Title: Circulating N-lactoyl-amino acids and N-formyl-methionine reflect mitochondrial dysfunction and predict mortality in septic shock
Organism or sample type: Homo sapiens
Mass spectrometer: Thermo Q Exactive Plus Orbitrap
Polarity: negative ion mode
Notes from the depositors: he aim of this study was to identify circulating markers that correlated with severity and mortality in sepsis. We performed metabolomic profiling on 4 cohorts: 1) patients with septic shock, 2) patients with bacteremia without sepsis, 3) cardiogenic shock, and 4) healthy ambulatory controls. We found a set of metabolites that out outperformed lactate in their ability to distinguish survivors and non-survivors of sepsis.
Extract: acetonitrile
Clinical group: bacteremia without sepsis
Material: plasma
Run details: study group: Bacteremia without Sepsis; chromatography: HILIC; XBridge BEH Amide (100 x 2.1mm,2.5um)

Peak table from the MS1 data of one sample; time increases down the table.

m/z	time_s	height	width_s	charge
181.966	296	1.2e5	8	-
298.160	296	1.0e5	11	-
285.095	296	9.7e4	6	-
164.000	296	7.5e4	6	-
338.052	296	5.7e4	6	-
397.116	296	5.1e4	6	-
142.997	296	3.0e4	5	-
130.051	297	4.1e5	7	-
192.029	297	9.3e4	6	-
293.069	299	8.1e5	5	-
169.062	299	7.0e5	11	-
292.072	299	2.1e5	5	-
283.030	299	1.2e5	7	-
98.949	299	1.1e5	16	-
100.004	299	1.0e5	59	-
338.109	299	7.5e4	5	-
206.010	300	4.1e5	11	-
124.002	300	3.6e5	15	-
261.029	300	2.9e5	9	-
193.018	300	2.8e5	7	-
210.038	300	2.2e5	12	-
264.035	300	2.1e5	9	-
116.973	300	1.9e5	7	-
135.040	300	1.6e5	5	-
287.161	300	1.5e5	5	-
332.129	300	1.0e5	5	-
247.093	300	7.7e4	5	-
247.041	300	4.6e4	5	-
142.051	301	8.5e5	6	-
98.025	301	4.1e5	16	-
84.951	301	3.8e5	25	-
128.072	301	3.0e5	6	-
340.125	301	2.8e5	8	-
251.093	301	2.5e5	5	-
213.113	301	1.7e5	6	-
245.043	301	1.6e5	9	-
288.014	301	1.1e5	7	-
430.073	301	9.2e4	15	-
589.272	301	8.9e4	5	-
118.970	301	8.3e4	5	-
291.103	302	8.5e5	9	-
151.007	302	7.0e5	16	-
506.152	302	6.6e5	6	1
79.957	302	6.5e5	7	-
111.020	302	6.1e5	6	-
512.171	302	4.6e5	7	-
326.146	302	4.6e5	6	-
366.118	302	4.0e5	5	-
210.089	302	3.7e5	5	-
125.007	302	3.4e5	6	-
202.072	302	3.1e5	5	-
413.146	302	3.0e5	11	1
305.023	302	2.9e5	16	-
332.166	302	2.8e5	5	-
313.115	302	2.4e5	9	-
349.125	302	1.7e5	12	-
284.078	302	1.5e5	8	-
132.868	302	1.5e5	18	-
92.031	302	1.3e5	14	-
108.030	302	1.1e5	12	-
112.040	302	9.6e4	18	-
78.986	302	9.5e4	6	-
421.181	303	8.5e5	7	1
217.048	303	8.4e5	8	-
364.162	303	7.6e5	9	1
357.161	303	6.7e5	6	-
360.131	303	6.2e5	7	1
257.080	303	5.3e5	6	1
366.151	303	4.9e5	7	-
73.020	303	4.8e5	5	-
132.067	303	4.6e5	5	-
299.136	303	4.1e5	5	-
296.135	303	3.9e5	5	-
185.066	303	3.7e5	9	-
370.181	303	3.7e5	10	-
437.143	303	3.3e5	6	-
219.045	303	3.0e5	8	-
219.034	303	2.3e5	17	-
173.093	303	2.2e5	8	-
263.012	303	1.6e5	7	-
99.020	303	1.4e5	68	-
293.176	303	1.4e5	19	-
377.146	303	1.3e5	14	-
235.020	303	1.3e5	13	-
203.067	303	1.2e5	7	-
231.099	303	9.0e4	5	-
199.098	304	6.8e5	6	-
129.019	304	5.8e5	28	-
264.088	304	5.5e5	3	-
259.013	304	5.3e5	6	-
113.020	304	3.8e5	12	-
559.209	304	3.7e5	16	-
185.083	304	3.0e5	13	-
264.072	304	3.0e5	7	-
270.092	304	2.8e5	9	-
88.004	304	2.3e5	14	-
185.057	304	2.2e5	7	-
113.028	304	2.1e5	7	-
327.101	304	2.0e5	16	-
92.037	304	1.9e5	14	-
176.039	304	1.5e5	5	-
114.936	304	1.4e5	16	-
356.102	304	1.4e5	7	-
217.019	304	1.3e5	7	-
143.108	304	1.1e5	61	-
201.088	304	1.1e5	13	-
328.984	304	1.0e5	6	-
172.098	304	9.8e4	8	-
132.020	304	9.1e4	20	-
179.028	304	7.9e4	12	-
543.281	306	8.5e5	5	1
222.047	306	8.0e5	16	-
269.088	306	6.8e5	12	-
225.062	306	6.7e5	12	-
394.135	306	6.7e5	9	-
127.001	306	3.5e5	15	-
278.118	306	3.4e5	12	-
135.048	306	2.8e5	6	-
112.986	306	2.7e5	8	-
201.038	306	2.1e5	13	-
128.005	306	1.9e5	12	-
241.093	306	1.8e5	5	-
179.084	306	1.7e5	12	-
225.055	306	1.7e5	12	-
307.084	306	1.5e5	14	-
128.010	306	1.2e5	7	-
302.155	306	1.1e5	9	-
87.020	306	9.9e4	23	-
101.061	307	8.4e5	7	-
624.339	307	6.4e5	6	1
312.094	307	5.4e5	8	-
318.114	307	5.0e5	6	-
547.169	307	3.4e5	14	-
497.749	307	3.3e5	7	-
133.051	307	3.2e5	7	-
344.655	307	3.1e5	13	-
485.167	307	2.1e5	6	-
86.025	307	2.1e5	13	-
111.009	307	2.0e5	12	-
401.076	307	1.9e5	13	-
325.125	307	1.8e5	8	-
119.040	307	1.7e5	9	-
369.121	307	1.3e5	9	-
246.981	307	1.2e5	10	-
558.211	307	1.1e5	15	-
133.039	307	9.7e4	7	-
127.051	307	7.3e4	16	-
139.051	308	7.9e5	6	-
325.135	308	7.8e5	5	-
216.099	308	7.0e5	5	-
342.123	308	6.4e5	6	-
145.062	308	3.5e5	15	-
407.096	308	2.9e5	13	-
329.109	308	2.8e5	8	-
237.091	308	2.5e5	15	-
84.009	308	2.1e5	13	-
109.041	308	1.8e5	15	-
179.031	308	1.4e5	9	-
378.151	309	7.3e5	16	-
311.110	309	6.0e5	5	-
202.120	309	5.5e5	7	-
156.027	309	4.3e5	14	-
261.059	309	4.1e5	14	-
317.130	309	4.0e5	5	-
110.045	309	3.3e5	12	-
321.080	309	3.0e5	15	-
126.028	309	1.8e5	10	-
335.129	309	1.7e5	8	-
186.077	309	1.5e5	16	-
146.025	309	1.1e5	28	-
110.025	309	7.6e4	10	-
163.061	310	8.7e5	7	-
122.045	310	8.5e5	12	-
409.114	310	8.0e5	6	1
97.030	310	7.7e5	12	-
117.019	310	7.5e5	10	-
115.040	310	7.2e5	13	-
364.137	310	6.7e5	10	-
272.098	310	5.5e5	12	-
107.035	310	5.3e5	12	-
102.046	310	5.0e5	13	-
112.017	310	4.9e5	12	-
370.156	310	4.7e5	10	-
120.057	310	4.6e5	10	-
316.116	310	4.2e5	5	-
567.318	310	4.0e5	5	-
117.033	310	3.7e5	13	-
275.108	310	3.6e5	12	-
121.039	310	3.4e5	9	-
159.077	310	3.2e5	6	-
277.087	310	3.1e5	8	-
153.059	310	2.9e5	10	-
227.079	310	2.9e5	12	-
169.070	310	2.7e5	12	-
247.102	310	2.7e5	12	-
515.114	310	2.2e5	7	-
121.033	310	2.2e5	10	-
88.040	310	2.1e5	14	-
387.122	310	1.7e5	6	-
182.057	310	1.6e5	6	-
